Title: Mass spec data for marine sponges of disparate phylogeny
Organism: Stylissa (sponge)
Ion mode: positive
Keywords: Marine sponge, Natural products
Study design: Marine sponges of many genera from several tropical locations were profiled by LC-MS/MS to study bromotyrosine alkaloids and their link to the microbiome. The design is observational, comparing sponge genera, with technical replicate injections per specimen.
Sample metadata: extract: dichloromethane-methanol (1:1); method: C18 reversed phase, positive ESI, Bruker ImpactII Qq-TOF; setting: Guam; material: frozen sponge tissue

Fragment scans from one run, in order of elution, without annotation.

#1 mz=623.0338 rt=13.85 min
393.9716 Th / 2908,
455.9887 Th / 2391,
477.9903 Th / 3546,
540.0068 Th / 7795,
558.0159 Th / 3050,
623.0325 Th / 9999

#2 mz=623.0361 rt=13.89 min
393.9700 Th / 4281,
475.9961 Th / 3324,
477.9886 Th / 4251,
540.0059 Th / 8472,
558.0162 Th / 2729,
623.0339 Th / 9999

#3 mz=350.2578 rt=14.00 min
131.0013 Th / 2322,
239.2368 Th / 7485,
313.2738 Th / 9999,
314.2770 Th / 2632,
331.2848 Th / 2744,
350.2575 Th / 9804

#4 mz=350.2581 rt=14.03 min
239.2366 Th / 7621,
313.2737 Th / 9306,
314.2770 Th / 2356,
331.2841 Th / 2428,
350.2571 Th / 9999

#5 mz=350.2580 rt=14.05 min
239.2367 Th / 7079,
313.2739 Th / 9804,
314.2742 Th / 2939,
331.2838 Th / 3249,
350.2572 Th / 9999

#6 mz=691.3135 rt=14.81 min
104.1066 Th / 321,
184.0730 Th / 1794,
691.3137 Th / 9999

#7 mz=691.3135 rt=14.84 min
104.1067 Th / 249,
184.0729 Th / 2185,
671.3383 Th / 227,
691.3134 Th / 9999

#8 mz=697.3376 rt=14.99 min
147.1169 Th / 710,
184.0732 Th / 2666,
239.0456 Th / 500,
337.0238 Th / 1662,
393.0864 Th / 2805,
525.1799 Th / 2201,
526.1845 Th / 801,
581.2433 Th / 4948,
582.2468 Th / 1756,
583.2484 Th / 521,
637.3054 Th / 9999,
638.3087 Th / 3540,
639.3122 Th / 704,
659.2881 Th / 5219,
660.2922 Th / 655

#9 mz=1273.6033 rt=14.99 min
581.2429 Th / 3701,
582.2465 Th / 1154,
637.3054 Th / 9999,
638.3083 Th / 3762,
639.2855 Th / 1094,
640.2854 Th / 408,
1273.6024 Th / 990

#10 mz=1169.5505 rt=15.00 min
531.2394 Th / 1155,
532.2429 Th / 463,
533.2546 Th / 9999,
534.2576 Th / 3603,
535.2615 Th / 712

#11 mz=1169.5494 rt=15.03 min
531.2385 Th / 1199,
532.2419 Th / 461,
533.2540 Th / 9999,
534.2571 Th / 3659,
535.2606 Th / 669

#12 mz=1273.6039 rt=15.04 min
581.2425 Th / 3703,
582.2468 Th / 1240,
583.2477 Th / 288,
637.3051 Th / 9999,
638.3083 Th / 3571,
639.2820 Th / 1582,
640.2850 Th / 478,
1273.6013 Th / 995

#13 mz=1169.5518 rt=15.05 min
531.2384 Th / 1038,
532.2419 Th / 408,
533.2539 Th / 9999,
534.2571 Th / 3789,
535.2601 Th / 596

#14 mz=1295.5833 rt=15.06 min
637.3044 Th / 3327,
638.3080 Th / 1758,
639.3130 Th / 549,
654.3324 Th / 643,
659.2865 Th / 9999,
660.2919 Th / 3188,
661.2909 Th / 800,
1295.5869 Th / 781

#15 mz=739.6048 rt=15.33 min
184.0731 Th / 3083,
381.2973 Th / 9999,
382.3007 Th / 2152,
383.3051 Th / 296

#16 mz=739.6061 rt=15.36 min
184.0729 Th / 3249,
381.2974 Th / 9999,
382.3010 Th / 2186,
383.3033 Th / 313

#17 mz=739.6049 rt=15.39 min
86.0966 Th / 437,
184.0733 Th / 6757,
381.2974 Th / 9999,
382.2997 Th / 2368

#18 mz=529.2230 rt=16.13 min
442.2159 Th / 509,
456.2305 Th / 1920,
457.2359 Th / 811,
529.2241 Th / 9999

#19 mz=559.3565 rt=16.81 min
133.1006 Th / 1714,
173.1315 Th / 804,
185.0952 Th / 768,
189.1261 Th / 539,
361.2162 Th / 627,
390.4084 Th / 618,
419.2216 Th / 1138,
420.2283 Th / 1069,
421.2375 Th / 2541,
461.1971 Th / 1018,
474.2050 Th / 1648,
475.2102 Th / 621,
475.2484 Th / 533,
476.2199 Th / 3618,
477.2231 Th / 1012,
477.2636 Th / 635,
488.2197 Th / 703,
489.2278 Th / 499,
501.2275 Th / 4299,
502.2312 Th / 1454,
503.2433 Th / 8402,
504.2474 Th / 2734,
533.2546 Th / 3850,
534.2564 Th / 1440,
535.2699 Th / 9999,
536.2730 Th / 2912,
557.4382 Th / 892,
559.3577 Th / 1456

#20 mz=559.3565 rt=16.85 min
133.1004 Th / 5795,
145.1002 Th / 743,
157.1005 Th / 930,
171.1155 Th / 1476,
173.1317 Th / 2114,
185.0953 Th / 3005,
189.1261 Th / 1705,
199.1468 Th / 978,
361.2164 Th / 2610,
362.2198 Th / 812,
419.2220 Th / 1670,
420.2286 Th / 1471,
421.2371 Th / 2196,
461.1956 Th / 1059,
474.2046 Th / 1704,
476.2199 Th / 4018,
477.2237 Th / 845,
488.2202 Th / 836,
501.2282 Th / 4719,
502.2302 Th / 1820,
503.2432 Th / 8627,
504.2463 Th / 2649,
533.2544 Th / 4406,
534.2566 Th / 1373,
535.2697 Th / 9999,
536.2726 Th / 3369,
557.4402 Th / 1180,
559.3565 Th / 5331

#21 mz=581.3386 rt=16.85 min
581.3381 Th / 9999

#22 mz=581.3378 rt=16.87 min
581.3383 Th / 9999

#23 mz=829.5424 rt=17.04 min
86.0961 Th / 292,
91.0542 Th / 392,
93.0697 Th / 271,
95.0847 Th / 212,
105.0695 Th / 327,
107.0848 Th / 244,
119.0846 Th / 289,
124.9995 Th / 283,
131.0847 Th / 256,
133.1002 Th / 392,
145.1009 Th / 223,
146.9812 Th / 251,
157.0492 Th / 250,
184.0726 Th / 9999,
185.0762 Th / 633,
439.2831 Th / 709,
440.2890 Th / 238,
826.6357 Th / 302,
829.5427 Th / 1379

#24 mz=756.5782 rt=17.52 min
86.0966 Th / 370,
124.9996 Th / 272,
146.9809 Th / 408,
168.0781 Th / 587,
184.0725 Th / 9999,
185.0764 Th / 458,
236.1487 Th / 589,
472.3631 Th / 507,
520.3620 Th / 490,
754.5714 Th / 573,
756.5784 Th / 1603

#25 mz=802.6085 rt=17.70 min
86.0962 Th / 386,
104.1067 Th / 2480,
124.9990 Th / 338,
132.1011 Th / 775,
168.0781 Th / 224,
184.0724 Th / 9999,
185.0759 Th / 724,
186.0776 Th / 318,
798.6296 Th / 498,
799.6312 Th / 248,
800.6033 Th / 2602,
802.6098 Th / 439

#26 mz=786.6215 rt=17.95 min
86.0961 Th / 293,
104.1064 Th / 1241,
124.9992 Th / 252,
132.1010 Th / 353,
184.0723 Th / 9999,
185.0756 Th / 515,
784.6151 Th / 552,
786.6226 Th / 1224

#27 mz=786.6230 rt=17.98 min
86.0963 Th / 326,
104.1064 Th / 1402,
124.9991 Th / 282,
132.1011 Th / 348,
184.0723 Th / 9999,
185.0753 Th / 687,
783.6093 Th / 228,
784.6146 Th / 677,
786.6239 Th / 1321

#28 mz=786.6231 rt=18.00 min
86.0962 Th / 392,
104.1065 Th / 1368,
124.9990 Th / 289,
132.1010 Th / 458,
184.0722 Th / 9999,
185.0755 Th / 561,
784.6132 Th / 692,
786.6231 Th / 1410

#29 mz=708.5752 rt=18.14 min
184.0725 Th / 9999,
185.0761 Th / 586,
236.1489 Th / 1731,
446.3461 Th / 1022,
472.3631 Th / 1658,
473.3672 Th / 570,
498.3800 Th / 554,
706.5753 Th / 1684,
708.5784 Th / 4140

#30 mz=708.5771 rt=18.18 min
86.0962 Th / 489,
184.0730 Th / 9999,
185.0758 Th / 514,
236.1493 Th / 2607,
428.3373 Th / 455,
446.3473 Th / 2546,
447.3525 Th / 589,
472.3648 Th / 973,
498.3799 Th / 940,
706.5771 Th / 1983,
708.5785 Th / 6967
